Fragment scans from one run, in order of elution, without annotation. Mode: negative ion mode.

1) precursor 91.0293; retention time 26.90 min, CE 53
[58.9524, 63] [67.2463, 73] [71.5040, 68] [74.6706, 62] [91.0295, 100]

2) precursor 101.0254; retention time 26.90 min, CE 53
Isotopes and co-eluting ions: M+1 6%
[52.4174, 100]

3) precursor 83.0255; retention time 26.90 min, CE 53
[51.0543, 32] [55.4694, 33] [63.0402, 31] [68.7900, 43] [83.0257, 100]

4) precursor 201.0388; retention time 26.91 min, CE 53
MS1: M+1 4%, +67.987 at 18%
[53.1203, 34] [71.7645, 43] [89.0250, 100] [129.2165, 43] [139.4411, 40] [151.6669, 44]

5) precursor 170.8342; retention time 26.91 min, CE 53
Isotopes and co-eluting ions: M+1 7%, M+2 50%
[53.8826, 69] [54.7754, 73] [78.8485, 74] [91.9734, 83] [120.4372, 81] [123.3031, 82] [144.8832, 71] [170.8344, 100]

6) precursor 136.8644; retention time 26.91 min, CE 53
[51.2715, 24] [55.9712, 28] [69.0757, 27] [74.2975, 29] [93.0354, 100]

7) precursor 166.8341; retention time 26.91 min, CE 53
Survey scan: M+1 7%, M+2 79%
[61.0126, 81] [76.7472, 89] [79.2215, 91] [130.2572, 85] [144.8238, 91] [157.1575, 100]

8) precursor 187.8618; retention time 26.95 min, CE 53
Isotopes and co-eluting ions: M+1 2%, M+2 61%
[61.9883, 100] [91.9735, 6] [92.1291, 6] [141.8693, 98] [159.8799, 61] [187.8623, 9]

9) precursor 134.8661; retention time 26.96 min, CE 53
[51.2178, 14] [55.8123, 12] [67.0986, 14] [67.6405, 14] [71.5951, 15] [115.3688, 17] [134.8668, 100]

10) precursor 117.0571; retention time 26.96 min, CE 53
[54.8760, 17] [81.3174, 21] [96.4595, 20] [99.9266, 100]

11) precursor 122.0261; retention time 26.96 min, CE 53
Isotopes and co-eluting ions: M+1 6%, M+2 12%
[55.0654, 50] [61.9884, 62] [94.0308, 100] [111.8151, 62]

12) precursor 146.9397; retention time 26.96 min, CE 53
[61.1420, 3] [61.9883, 100] [89.0250, 4] [92.3342, 3] [98.2215, 4] [103.7118, 3]

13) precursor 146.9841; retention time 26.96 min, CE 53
[61.9883, 100] [89.0253, 7] [97.0952, 4] [121.1010, 4]

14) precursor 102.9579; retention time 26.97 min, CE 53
[57.0344, 84] [59.0137, 100] [73.0297, 94]

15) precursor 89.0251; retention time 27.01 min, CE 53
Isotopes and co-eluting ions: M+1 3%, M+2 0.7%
[71.0140, 4] [87.0092, 2] [89.0251, 100]

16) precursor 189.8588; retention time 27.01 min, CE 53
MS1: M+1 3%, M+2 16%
[61.9883, 100] [128.9118, 8] [143.8664, 91] [151.8106, 8] [161.8768, 55]

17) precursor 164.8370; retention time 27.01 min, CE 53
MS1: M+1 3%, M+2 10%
[68.3851, 11] [91.0930, 10] [129.0190, 12] [157.4068, 13] [164.8372, 100]

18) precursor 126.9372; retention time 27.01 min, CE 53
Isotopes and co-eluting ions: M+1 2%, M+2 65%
[55.8085, 40] [59.3855, 59] [60.2324, 45] [68.7763, 51] [82.9467, 100] [85.3774, 58] [105.9359, 49]

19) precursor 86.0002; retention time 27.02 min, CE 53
[54.6381, 30] [54.9682, 29] [58.5550, 29] [60.4087, 29] [72.5333, 31] [72.7077, 33] [77.3226, 33] [86.0001, 100]

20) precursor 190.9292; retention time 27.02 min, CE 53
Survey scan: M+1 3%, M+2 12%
[53.4160, 84] [56.7465, 76] [59.4656, 92] [68.0681, 100] [84.1857, 86] [89.5454, 98] [102.9501, 99] [121.3530, 92] [158.5276, 89]

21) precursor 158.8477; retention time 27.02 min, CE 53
[52.5817, 67] [69.6031, 67] [78.3999, 83] [91.9733, 83] [98.2194, 95] [112.5933, 74] [113.8211, 77] [136.9258, 83] [158.8485, 100]

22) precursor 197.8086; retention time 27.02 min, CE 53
[51.4962, 83] [51.5732, 80] [54.5918, 91] [56.6141, 93] [88.5403, 98] [115.5909, 91] [149.7265, 100] [154.1096, 98]

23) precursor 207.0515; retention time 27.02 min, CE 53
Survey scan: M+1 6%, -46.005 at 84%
[51.2037, 75] [63.2270, 87] [64.4545, 75] [79.5161, 81] [88.3819, 100] [94.1265, 93]

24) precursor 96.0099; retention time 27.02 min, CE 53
[50.0032, 67] [63.8632, 44] [68.0142, 100] [86.7539, 43]

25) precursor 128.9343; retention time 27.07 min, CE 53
[55.4214, 85] [101.0400, 86] [103.7880, 89] [106.6998, 100]

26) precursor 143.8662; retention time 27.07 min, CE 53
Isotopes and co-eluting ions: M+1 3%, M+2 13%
[59.8392, 67] [61.7387, 63] [79.6583, 73] [92.4511, 70] [124.3486, 100] [135.3017, 95] [136.6465, 72]

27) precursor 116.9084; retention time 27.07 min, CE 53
[64.0482, 22] [73.0298, 22] [99.9269, 100] [100.0001, 24]

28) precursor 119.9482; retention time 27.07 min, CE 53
[61.9882, 100] [66.9514, 13] [67.0235, 13] [86.9256, 17] [95.0168, 15]

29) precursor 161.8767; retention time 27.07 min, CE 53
[64.0477, 38] [66.0963, 47] [75.9078, 43] [143.8665, 100] [161.8767, 98]

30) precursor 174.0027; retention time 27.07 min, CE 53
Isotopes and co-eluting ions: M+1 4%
[60.9839, 14] [61.9883, 100] [64.0262, 14] [89.0252, 16] [113.1023, 17]

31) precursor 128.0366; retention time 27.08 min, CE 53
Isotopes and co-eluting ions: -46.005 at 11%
[65.9063, 55] [73.9454, 65] [103.1293, 58] [128.0371, 100]

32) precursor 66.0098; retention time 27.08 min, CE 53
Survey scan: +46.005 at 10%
[53.6585, 5] [61.5326, 6] [66.0098, 100]

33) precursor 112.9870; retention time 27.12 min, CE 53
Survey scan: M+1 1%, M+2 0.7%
[51.0624, 13] [63.1001, 15] [68.9958, 100] [100.8312, 15]

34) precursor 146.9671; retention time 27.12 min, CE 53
[52.8025, 3] [55.2752, 3] [56.7181, 3] [60.2940, 3] [61.9882, 100] [71.7179, 3] [89.0256, 5] [112.5114, 4]

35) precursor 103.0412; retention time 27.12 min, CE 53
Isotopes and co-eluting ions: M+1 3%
[50.3275, 50] [54.8539, 57] [57.0345, 79] [59.0136, 100]

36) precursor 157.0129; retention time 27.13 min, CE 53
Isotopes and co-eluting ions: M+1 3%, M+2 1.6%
[59.4139, 20] [63.0337, 19] [89.0252, 100] [120.0476, 23] [144.7745, 23]

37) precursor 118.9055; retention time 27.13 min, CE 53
[50.4500, 74] [54.8737, 84] [60.2770, 94] [78.7942, 93] [80.7687, 83] [84.1894, 86] [84.9664, 100] [107.2850, 94] [116.2751, 92]

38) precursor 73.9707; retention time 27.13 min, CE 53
[53.1344, 96] [58.2044, 90] [67.0000, 100] [67.3200, 99]

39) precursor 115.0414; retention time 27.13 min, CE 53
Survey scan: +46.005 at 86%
[53.8911, 68] [62.9952, 77] [77.8754, 85] [84.3192, 78] [91.2521, 87] [91.9740, 100] [97.7835, 95]

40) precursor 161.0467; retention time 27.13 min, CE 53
[54.6477, 85] [55.4361, 85] [60.5248, 81] [60.6580, 82] [62.7471, 91] [81.6426, 87] [96.5524, 92] [99.8872, 100] [116.3362, 100]

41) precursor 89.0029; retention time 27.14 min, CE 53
[71.0140, 93] [87.0095, 100]

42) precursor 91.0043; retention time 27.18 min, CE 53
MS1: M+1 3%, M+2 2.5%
[51.4163, 80] [71.4808, 100]

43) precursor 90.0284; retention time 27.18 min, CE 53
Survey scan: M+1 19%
[58.4164, 7] [60.2522, 7] [90.0283, 100]

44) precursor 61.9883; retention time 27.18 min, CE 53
[61.9883, 100]

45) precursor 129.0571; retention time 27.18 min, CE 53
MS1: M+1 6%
[53.5786, 76] [59.8532, 84] [60.3957, 88] [63.4443, 80] [78.9876, 81] [102.6155, 89] [118.2306, 100] [121.6793, 84]

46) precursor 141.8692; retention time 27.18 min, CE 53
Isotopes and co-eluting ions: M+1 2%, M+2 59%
[50.2697, 64] [51.6862, 59] [74.6131, 63] [83.8088, 70] [88.6679, 67] [137.7252, 74] [141.8701, 100]

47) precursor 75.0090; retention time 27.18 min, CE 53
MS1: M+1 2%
[55.1632, 15] [55.6760, 17] [58.2304, 15] [66.3007, 21] [71.4741, 15] [75.0090, 100]

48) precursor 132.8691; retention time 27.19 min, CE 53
[65.0049, 18] [69.9886, 19] [91.8751, 24] [132.8693, 100]

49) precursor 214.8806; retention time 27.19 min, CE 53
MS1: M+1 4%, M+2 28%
[61.9884, 36] [76.9180, 35] [91.9730, 44] [122.8956, 100] [186.8987, 52]

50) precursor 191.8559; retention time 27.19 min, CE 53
[61.9882, 81] [114.8975, 56] [122.0240, 58] [125.0090, 58] [145.8635, 100] [163.8751, 63]

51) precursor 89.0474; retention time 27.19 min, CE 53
[71.0140, 100] [72.9930, 20] [87.0093, 78]

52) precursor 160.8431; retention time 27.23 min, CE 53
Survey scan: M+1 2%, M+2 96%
[62.0830, 5] [93.0885, 6] [132.0237, 5] [160.8430, 100]

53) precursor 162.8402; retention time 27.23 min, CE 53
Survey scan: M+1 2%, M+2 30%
[66.5643, 2] [90.6970, 3] [93.7922, 3] [119.3098, 3] [162.8403, 100]

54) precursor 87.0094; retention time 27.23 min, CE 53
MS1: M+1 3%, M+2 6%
[53.3604, 62] [55.6379, 65] [62.4267, 55] [64.5963, 63] [87.0095, 100]

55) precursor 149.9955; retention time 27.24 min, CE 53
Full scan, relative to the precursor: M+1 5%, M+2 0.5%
[99.1629, 55] [106.0062, 100] [108.5918, 44]

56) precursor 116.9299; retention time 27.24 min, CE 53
[91.9753, 26] [99.9269, 100] [103.0929, 21] [116.9298, 91]

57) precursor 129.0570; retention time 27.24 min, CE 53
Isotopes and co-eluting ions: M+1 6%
[63.9462, 75] [69.5805, 100] [76.3084, 78] [84.4024, 87] [85.0665, 100]

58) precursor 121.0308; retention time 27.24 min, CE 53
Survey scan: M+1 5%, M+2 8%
[55.9671, 24] [71.0065, 23] [84.1112, 24] [91.9727, 26] [121.0309, 100]

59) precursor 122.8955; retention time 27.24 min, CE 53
[54.5157, 69] [54.5343, 61] [57.6964, 57] [62.6349, 61] [64.5736, 58] [68.5991, 67] [74.5747, 69] [86.5893, 61] [91.9760, 100] [114.7425, 67]

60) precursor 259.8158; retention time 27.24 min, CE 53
[52.4980, 75] [53.1874, 70] [59.3145, 76] [70.9047, 82] [111.7132, 69] [137.0688, 100] [138.7020, 82] [177.3700, 82]

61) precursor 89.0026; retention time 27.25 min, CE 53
[71.0140, 100] [87.0093, 59]

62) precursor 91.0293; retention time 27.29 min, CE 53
[63.6834, 46] [73.2769, 52] [91.0292, 100]

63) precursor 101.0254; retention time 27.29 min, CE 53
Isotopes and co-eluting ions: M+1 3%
[51.9629, 77] [52.3502, 78] [60.4561, 76] [74.4052, 98] [78.5181, 80] [85.3428, 91] [90.0822, 95] [98.3055, 100]

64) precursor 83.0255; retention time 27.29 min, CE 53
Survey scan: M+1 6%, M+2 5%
[50.9340, 39] [69.2440, 46] [83.0254, 100]

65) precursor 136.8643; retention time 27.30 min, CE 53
[51.4822, 28] [67.8087, 35] [68.4583, 33] [73.4699, 29] [89.0222, 36] [93.0356, 100] [136.8641, 55]

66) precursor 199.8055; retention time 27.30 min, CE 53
[72.0600, 64] [76.9140, 68] [117.0626, 81] [164.8367, 100] [180.0551, 71]

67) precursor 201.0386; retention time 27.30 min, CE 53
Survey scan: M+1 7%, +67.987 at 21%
[61.1219, 24] [63.8475, 25] [76.6194, 25] [82.8651, 27] [89.0252, 100] [91.9746, 41] [116.2250, 30] [194.1685, 28] [196.2615, 29]

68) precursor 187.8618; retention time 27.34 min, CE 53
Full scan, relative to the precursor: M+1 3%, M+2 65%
[61.9882, 100] [91.9749, 6] [141.8693, 99] [159.8797, 64] [180.1815, 5] [187.8624, 16]

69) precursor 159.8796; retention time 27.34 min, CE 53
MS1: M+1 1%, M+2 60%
[119.9639, 18] [140.1688, 20] [141.8694, 100] [159.8799, 51]

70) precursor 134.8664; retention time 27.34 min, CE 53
[51.0176, 13] [107.1229, 19] [108.0209, 17] [127.0495, 17] [134.8670, 100]

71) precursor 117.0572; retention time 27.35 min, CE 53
[71.0505, 23] [73.0295, 27] [99.9266, 100]

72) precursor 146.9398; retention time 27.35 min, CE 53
[61.9883, 100] [80.0527, 3] [89.0254, 6] [142.8231, 4]

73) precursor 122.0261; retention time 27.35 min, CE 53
[55.4201, 46] [58.7614, 53] [61.9884, 100] [64.1338, 51] [68.6892, 52] [72.5905, 68] [73.4382, 51] [89.0761, 55]

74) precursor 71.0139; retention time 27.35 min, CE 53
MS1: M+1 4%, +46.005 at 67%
[71.0141, 100]

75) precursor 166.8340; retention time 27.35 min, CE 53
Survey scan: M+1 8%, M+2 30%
[57.2030, 85] [66.6132, 91] [72.0676, 83] [75.1485, 86] [89.3399, 88] [99.0529, 100] [124.8247, 99]

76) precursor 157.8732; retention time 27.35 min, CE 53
[55.4526, 24] [57.1861, 26] [57.9755, 100] [61.8871, 29] [67.6769, 29] [95.1395, 33] [140.8748, 30] [145.4636, 39]

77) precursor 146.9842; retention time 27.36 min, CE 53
[52.2921, 3] [55.5318, 3] [56.2702, 3] [61.9883, 100] [89.0251, 8] [109.0289, 4]

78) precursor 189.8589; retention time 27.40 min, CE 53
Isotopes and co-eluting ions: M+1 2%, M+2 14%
[53.0835, 4] [61.9883, 100] [75.0200, 5] [135.0848, 6] [143.8662, 69] [161.8767, 47] [163.9138, 6] [189.8585, 8]

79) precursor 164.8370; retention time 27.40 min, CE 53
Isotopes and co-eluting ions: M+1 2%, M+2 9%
[51.6923, 8] [54.2301, 10] [55.3346, 11] [87.0644, 11] [164.8369, 100]

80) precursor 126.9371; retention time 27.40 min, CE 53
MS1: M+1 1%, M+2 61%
[52.7813, 81] [66.1679, 76] [67.1050, 82] [68.4286, 77] [82.9463, 100]

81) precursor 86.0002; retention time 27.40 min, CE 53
[51.2154, 22] [72.8779, 19] [73.1381, 21] [80.7129, 22] [84.2214, 24] [86.0002, 100]

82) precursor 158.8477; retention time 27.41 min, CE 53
[63.8919, 46] [91.9746, 60] [108.1167, 44] [158.8478, 100]

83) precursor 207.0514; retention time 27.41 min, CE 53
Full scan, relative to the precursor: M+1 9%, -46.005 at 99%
[51.7282, 77] [52.4556, 69] [79.6702, 85] [87.6785, 98] [117.4518, 84] [154.9852, 89] [195.9596, 98] [196.2266, 100]

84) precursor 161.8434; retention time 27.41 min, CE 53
[54.0735, 35] [54.4924, 31] [86.7958, 40] [97.2060, 39] [107.1532, 35] [114.7418, 42] [123.2787, 39] [126.7962, 41] [143.8666, 100]

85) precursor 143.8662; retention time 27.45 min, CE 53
[50.1367, 68] [55.8068, 75] [89.1230, 100] [143.8658, 96]

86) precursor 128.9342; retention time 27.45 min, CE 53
[52.6803, 100] [52.7850, 76] [53.1314, 83] [59.1464, 77] [68.0714, 85] [71.8944, 76] [76.0050, 88]

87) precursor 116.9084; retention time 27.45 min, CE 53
[73.9084, 18] [96.0825, 21] [99.9269, 100]

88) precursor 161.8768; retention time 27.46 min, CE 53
[57.3842, 34] [63.1230, 31] [68.6879, 33] [82.7207, 32] [87.6342, 33] [103.3145, 30] [104.4301, 32] [143.8661, 100] [157.9982, 36] [161.8770, 47]

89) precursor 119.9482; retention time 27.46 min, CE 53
[57.1149, 14] [61.5606, 14] [61.9882, 100] [64.7961, 14] [70.5097, 14] [72.4842, 14] [73.9240, 18] [78.3381, 16]

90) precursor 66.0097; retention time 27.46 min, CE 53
[54.9655, 4] [66.0098, 100]

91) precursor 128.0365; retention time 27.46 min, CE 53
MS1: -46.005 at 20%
[50.4548, 70] [58.9627, 76] [64.6282, 80] [107.9786, 100] [120.4463, 100] [124.8470, 96]

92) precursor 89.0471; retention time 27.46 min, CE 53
[71.0139, 100] [72.9932, 26] [87.0093, 61]

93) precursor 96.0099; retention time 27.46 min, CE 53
[56.1225, 33] [61.0605, 36] [68.0141, 100] [76.3814, 43]

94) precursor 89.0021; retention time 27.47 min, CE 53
[71.0140, 100] [72.9932, 20] [87.0095, 72]

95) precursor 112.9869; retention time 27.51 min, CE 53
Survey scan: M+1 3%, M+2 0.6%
[59.5872, 17] [60.3856, 17] [60.4370, 16] [68.4710, 18] [68.9956, 100] [77.6298, 19]

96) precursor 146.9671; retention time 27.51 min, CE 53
[52.0471, 4] [59.2224, 3] [61.8744, 4] [61.9882, 100] [72.3136, 4] [89.0249, 8] [108.1567, 5]

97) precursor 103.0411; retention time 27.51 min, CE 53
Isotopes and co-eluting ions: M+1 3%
[52.8798, 74] [53.5092, 98] [53.6984, 88] [57.5115, 74] [59.0137, 99] [65.3143, 85] [69.6036, 98] [73.0299, 91] [89.0859, 100]

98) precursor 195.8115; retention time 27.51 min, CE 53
[50.5835, 25] [59.2780, 27] [62.0324, 26] [67.0315, 29] [67.8747, 24] [146.6288, 30] [160.8430, 100]

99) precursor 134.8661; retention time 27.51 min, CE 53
[54.3056, 17] [56.8461, 18] [69.2554, 16] [82.3739, 19] [86.2061, 16] [91.9724, 20] [98.3553, 18] [134.8670, 100]

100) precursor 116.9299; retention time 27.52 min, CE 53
[63.0564, 72] [70.9651, 68] [72.5861, 69] [87.7499, 86] [97.7354, 73] [114.9668, 100]

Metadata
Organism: Rattus norvegicus
Mass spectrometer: Thermo Q Exactive Orbitrap
Study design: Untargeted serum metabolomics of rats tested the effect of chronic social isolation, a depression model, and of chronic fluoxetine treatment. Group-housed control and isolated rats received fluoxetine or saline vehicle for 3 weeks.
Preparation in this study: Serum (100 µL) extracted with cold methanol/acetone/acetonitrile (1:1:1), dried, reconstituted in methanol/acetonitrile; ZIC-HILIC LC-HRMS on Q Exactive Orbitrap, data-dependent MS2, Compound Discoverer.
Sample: dose: 15 mg/kg/day; material: serum; time: 3 weeks treatment; health: chronic social isolation (depression model); treatment: fluoxetine
Data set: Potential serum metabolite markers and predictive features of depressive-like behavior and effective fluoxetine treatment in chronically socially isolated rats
